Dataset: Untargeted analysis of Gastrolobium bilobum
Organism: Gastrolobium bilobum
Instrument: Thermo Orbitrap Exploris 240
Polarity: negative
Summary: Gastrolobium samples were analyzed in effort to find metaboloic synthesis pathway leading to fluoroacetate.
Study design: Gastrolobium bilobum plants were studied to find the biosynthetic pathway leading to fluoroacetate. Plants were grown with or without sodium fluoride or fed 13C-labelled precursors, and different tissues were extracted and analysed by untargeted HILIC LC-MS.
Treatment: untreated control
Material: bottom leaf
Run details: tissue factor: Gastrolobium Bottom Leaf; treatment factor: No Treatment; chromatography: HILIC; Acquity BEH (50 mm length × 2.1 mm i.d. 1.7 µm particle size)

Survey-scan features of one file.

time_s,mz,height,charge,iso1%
114,235.9261,2.8e5,-,-
114,203.0561,2.3e5,-,-
114,344.9791,2.0e5,-,-
114,306.9193,1.0e5,-,-
114,181.0603,8.6e4,-,-
114,367.0646,7.2e4,-,-
114,328.9042,6.3e4,-,-
114,270.0912,5.9e4,-,-
114,395.8935,5.7e4,-,-
114,125.9000,5.5e4,-,-
114,164.9570,4.7e4,-,-
114,59.0138,2.3e5,-,-
114,294.0524,2.2e5,-,-
114,191.0561,1.9e5,-,-
114,87.0087,1.8e5,-,-
114,102.9489,6.4e4,-,-
114,231.0455,5.3e4,-,-
114,147.0300,5.0e4,-,-
114,378.9184,4.8e4,-,-
114,119.0350,4.0e5,-,-
114,229.0484,2.2e5,-,-
114,299.0772,2.0e5,-,-
114,168.9894,1.5e5,-,-
114,220.0826,1.3e5,-,-
114,245.0434,1.1e5,-,-
114,261.0617,8.4e4,-,-
114,117.0193,7.2e4,-,-
114,307.0650,5.5e4,-,-
114,161.0456,5.4e5,1,7
114,143.0350,3.5e5,-,-
114,71.0138,3.3e5,-,-
114,98.9068,2.0e5,-,-
114,239.0537,2.0e5,-,-
114,160.0615,1.9e5,-,-
114,149.0455,1.9e5,-,-
114,126.9050,1.3e5,-,-
114,375.0288,1.2e5,-,-
114,174.9561,7.5e4,-,-
114,190.8883,6.6e4,-,-
114,443.0157,6.5e4,-,-
114,374.9066,6.0e4,-,-
114,188.8877,5.3e4,-,-
114,266.0882,5.9e5,1,11
114,101.0244,3.3e5,-,-
114,131.0714,2.9e5,-,-
114,131.0350,1.6e5,-,-
114,323.0595,1.2e5,-,-
114,281.0618,8.8e4,-,-
114,307.0411,8.5e4,-,-
114,100.9046,7.4e4,-,-
114,193.0352,5.8e4,-,-
114,444.9724,5.5e4,-,-
114,394.8908,5.1e5,-,-
114,93.0079,5.1e5,-,-
114,462.8783,1.9e5,-,-
114,400.9092,1.7e5,-,-
114,468.8967,1.3e5,-,-
114,222.0984,9.6e4,-,-
114,230.9698,1.2e5,-,-
114,536.8842,1.0e5,-,-
114,142.8966,7.9e4,-,-
114,604.8711,5.4e4,-,-
114,598.8529,5.2e4,-,-
115,100.9051,6.7e4,-,-
115,318.9522,6.5e4,-,-
115,588.8975,5.8e5,1,12
115,690.8786,2.9e5,1,23
115,792.8597,1.9e5,-,-
115,691.3805,9.1e4,2,73
115,698.8660,6.0e4,-,-
115,729.8499,5.1e4,-,-
115,656.8851,4.6e5,1,17
115,724.8723,3.3e5,1,20
115,622.8911,2.0e5,-,-
115,860.8477,1.2e5,-,-
115,725.3739,6.9e4,2,95
115,793.3619,5.2e4,-,-
115,758.8657,1.9e5,-,-
115,826.8532,1.6e5,-,-
115,732.8582,6.4e4,-,-
115,50.3251,5.0e4,-,-
115,894.8422,7.4e4,-,-
115,657.3869,7.4e4,2,105
115,521.9138,7.8e4,-,-
116,266.0882,4.0e5,1,9
116,71.0138,1.5e5,-,-
116,220.0825,9.8e4,-,-
116,241.0330,9.0e4,-,-
116,293.1242,6.5e4,-,-
116,334.0755,5.7e4,-,-
116,190.8883,5.5e4,-,-
116,59.0138,1.3e5,-,-
116,275.0386,7.9e4,-,-
116,187.8888,4.9e4,-,-
116,173.0095,2.2e5,-,-
116,305.0181,8.8e4,-,-
116,232.9867,5.8e4,-,-
116,172.0615,5.3e4,-,-
116,207.0510,5.7e5,-,-
116,173.0455,2.7e5,-,-
116,411.1121,1.1e5,-,-
116,175.0249,1.1e5,-,-
116,145.0142,1.0e5,-,-
116,323.1348,9.3e4,-,-
116,309.0204,7.9e4,-,-
116,397.0751,5.7e4,-,-
116,318.1195,5.6e4,-,-
116,438.9461,5.3e4,-,-
116,300.9741,5.0e4,-,-
116,343.1246,6.1e5,1,15
116,101.0244,4.2e5,-,-
116,161.0456,4.1e5,-,-
116,255.0722,3.4e5,-,-
116,227.0774,2.9e5,-,-
116,293.0490,2.8e5,1,15
116,297.1190,1.9e5,-,-
116,143.0350,1.8e5,-,-
116,329.0880,1.7e5,-,-
116,299.0984,1.6e5,-,-
116,131.0350,1.4e5,-,-
116,371.1196,9.6e4,-,-
116,368.9615,5.6e4,-,-
117,243.0510,9.6e4,-,-
117,231.0485,7.6e4,-,-
117,223.0613,7.3e4,-,-
117,325.1142,5.3e4,-,-
117,193.0717,5.7e5,1,9
117,97.0119,1.1e5,-,-
117,84.9907,6.7e4,-,-
117,439.1063,5.2e4,-,-
117,381.1038,5.1e4,-,-
117,177.0405,4.7e4,-,-
117,173.9262,3.8e5,-,-
117,144.9234,3.0e5,-,-
117,129.9364,1.5e5,-,-
117,145.9236,5.1e4,-,-
117,105.0193,4.6e5,-,-
117,100.9336,2.8e5,-,-
117,323.0596,2.6e5,-,-
117,68.9958,1.3e5,-,-
117,285.0827,8.0e4,-,-
117,307.0646,7.9e4,-,-
117,182.9777,1.0e5,-,-
117,229.0483,8.3e4,-,-
117,215.0327,7.4e4,-,-
117,315.0935,5.8e4,-,-
117,245.0434,4.9e4,-,-
117,175.0360,7.6e4,-,-
117,308.9817,6.0e4,-,-
117,306.9191,5.6e4,-,-
118,397.0965,2.6e5,-,-
118,283.1035,1.2e5,-,-
118,230.9984,7.8e4,-,-
118,142.8967,6.2e4,-,-
118,75.0087,2.5e5,-,-
118,98.9068,1.4e5,-,-
118,346.0992,1.1e5,-,-
118,319.0801,1.0e5,-,-
118,308.0986,1.0e5,-,-
118,138.8602,9.2e4,-,-
118,224.8034,9.1e4,-,-
118,389.1300,8.9e4,-,-
118,462.8785,8.3e4,-,-
118,136.8631,5.1e5,-,-
118,530.8656,5.7e4,-,-
118,171.0299,5.6e4,-,-
118,182.9846,2.2e5,-,-
118,157.8719,7.6e4,-,-
118,100.9050,5.1e4,-,-
118,384.8619,4.9e4,-,-
118,212.8817,4.7e4,-,-
118,182.9990,9.1e4,-,-
119,57.9757,6.2e4,-,-
119,112.9803,5.7e4,-,-
119,337.0778,1.4e5,-,-
119,116.9285,1.2e5,-,-
119,173.0063,2.5e5,-,-
119,211.0823,7.2e4,-,-
119,367.9065,1.8e5,-,-
119,189.0405,1.4e5,-,-
119,240.9942,1.2e5,-,-
119,233.0280,5.2e4,-,-
119,210.9835,8.4e4,-,-
119,289.0153,7.0e4,-,-
119,164.0645,4.7e4,-,-
119,189.9969,2.8e5,-,-
119,129.9758,2.4e5,-,-
119,217.0330,1.0e5,-,-
119,234.0231,7.6e4,-,-
119,264.9345,4.9e4,-,-
120,287.0521,1.4e5,-,-
120,126.9050,9.6e4,-,-
120,247.9600,6.0e4,-,-
120,273.0204,5.3e4,-,-
120,102.9568,5.3e4,-,-
120,226.8013,7.0e4,-,-
120,358.9585,5.7e4,-,-
120,93.0078,4.2e5,-,-
120,326.9034,2.3e5,-,-
120,258.9159,1.7e5,-,-
